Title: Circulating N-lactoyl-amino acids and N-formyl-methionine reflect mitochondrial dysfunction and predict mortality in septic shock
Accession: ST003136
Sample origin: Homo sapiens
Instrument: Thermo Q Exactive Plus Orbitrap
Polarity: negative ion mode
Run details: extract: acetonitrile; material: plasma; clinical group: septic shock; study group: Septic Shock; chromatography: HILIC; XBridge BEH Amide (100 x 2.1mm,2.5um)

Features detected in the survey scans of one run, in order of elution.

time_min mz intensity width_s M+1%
5.20 204.051 2.9e5 8 -
5.20 134.036 1.8e5 5 -
5.20 381.150 1.5e5 9 -
5.20 159.030 1.4e5 10 -
5.20 171.041 1.2e5 11 -
5.22 282.120 6.5e5 5 -
5.22 130.051 3.1e5 7 -
5.22 256.991 3.0e5 4 -
5.22 288.140 2.7e5 5 -
5.22 215.068 2.6e5 6 -
5.22 310.114 2.3e5 5 -
5.22 205.052 1.3e5 26 -
5.22 193.035 9.9e4 25 -
5.22 92.026 8.1e4 17 -
5.24 315.094 7.4e5 17 -
5.24 173.093 1.3e5 5 -
5.24 319.067 1.1e5 5 -
5.24 195.051 1.1e5 24 -
5.24 87.020 1.0e5 9 -
5.24 192.088 9.6e4 13 -
5.24 174.037 5.6e4 8 -
5.26 348.140 4.6e5 5 -
5.26 259.077 4.0e5 24 -
5.26 321.114 3.4e5 17 -
5.26 215.047 1.3e5 7 -
5.26 171.027 1.2e5 22 -
5.26 157.051 8.1e4 10 -
5.26 403.083 6.4e4 8 -
5.28 158.082 7.3e5 5 -
5.28 458.188 6.4e5 4 -
5.28 547.169 5.4e5 20 30
5.28 464.208 4.4e5 4 -
5.28 145.014 4.4e5 6 -
5.28 559.209 3.1e5 21 -
5.28 245.043 2.6e5 6 -
5.28 552.192 2.1e5 13 -
5.28 203.104 2.0e5 6 -
5.28 318.150 1.4e5 6 -
5.28 558.211 1.2e5 9 -
5.28 125.036 1.0e5 6 -
5.28 165.019 9.3e4 8 -
5.28 243.055 7.2e4 8 -
5.28 219.046 4.6e4 7 -
5.30 553.189 7.3e5 21 -
5.30 183.016 7.2e5 5 -
5.30 271.006 6.7e5 5 -
5.30 189.003 4.9e5 5 -
5.30 165.005 4.8e5 5 -
5.30 353.009 4.7e5 5 -
5.30 323.079 3.9e5 7 -
5.30 312.130 3.7e5 7 -
5.30 124.015 3.7e5 5 -
5.30 96.021 3.7e5 5 -
5.30 353.105 3.4e5 5 -
5.30 187.098 2.7e5 5 -
5.30 331.027 2.7e5 4 -
5.30 183.029 2.2e5 5 -
5.30 133.014 2.1e5 14 -
5.30 329.099 1.6e5 6 -
5.30 546.173 1.3e5 22 -
5.30 199.007 1.2e5 11 -
5.30 314.093 1.2e5 6 -
5.30 275.054 1.1e5 6 -
5.30 171.103 7.3e4 7 -
5.30 174.041 6.8e4 7 -
5.30 147.040 5.5e4 8 -
5.30 199.170 5.4e4 12 -
5.30 104.044 4.4e4 10 -
5.30 76.012 4.0e4 7 -
5.32 209.067 5.5e5 6 -
5.32 415.184 5.0e5 6 -
5.32 135.035 2.3e5 10 -
5.32 135.083 1.3e5 10 -
5.32 211.028 1.2e5 10 -
5.32 135.037 1.2e5 8 -
5.32 109.041 1.1e5 21 -
5.32 322.083 1.1e5 9 -
5.32 278.981 9.2e4 7 -
5.32 156.012 8.4e4 14 -
5.32 100.004 7.1e4 31 -
5.32 285.002 6.3e4 5 -
5.32 141.031 4.9e4 14 -
5.34 223.020 7.5e5 11 -
5.34 305.023 4.0e5 9 -
5.34 135.025 2.5e5 10 -
5.34 263.013 1.7e5 8 -
5.34 246.981 1.7e5 9 -
5.34 181.010 1.6e5 9 -
5.34 293.115 1.2e5 5 -
5.34 345.016 1.0e5 6 -
5.34 289.050 9.4e4 8 -
5.34 517.087 8.7e4 7 -
5.34 204.971 8.6e4 8 -
5.34 141.011 7.9e4 8 -
5.36 339.141 4.4e5 5 -
5.36 160.062 4.4e5 5 -
5.36 157.062 4.3e5 5 -
5.36 147.030 3.5e5 24 -
5.36 191.020 3.5e5 11 -
5.36 88.041 2.9e5 6 -
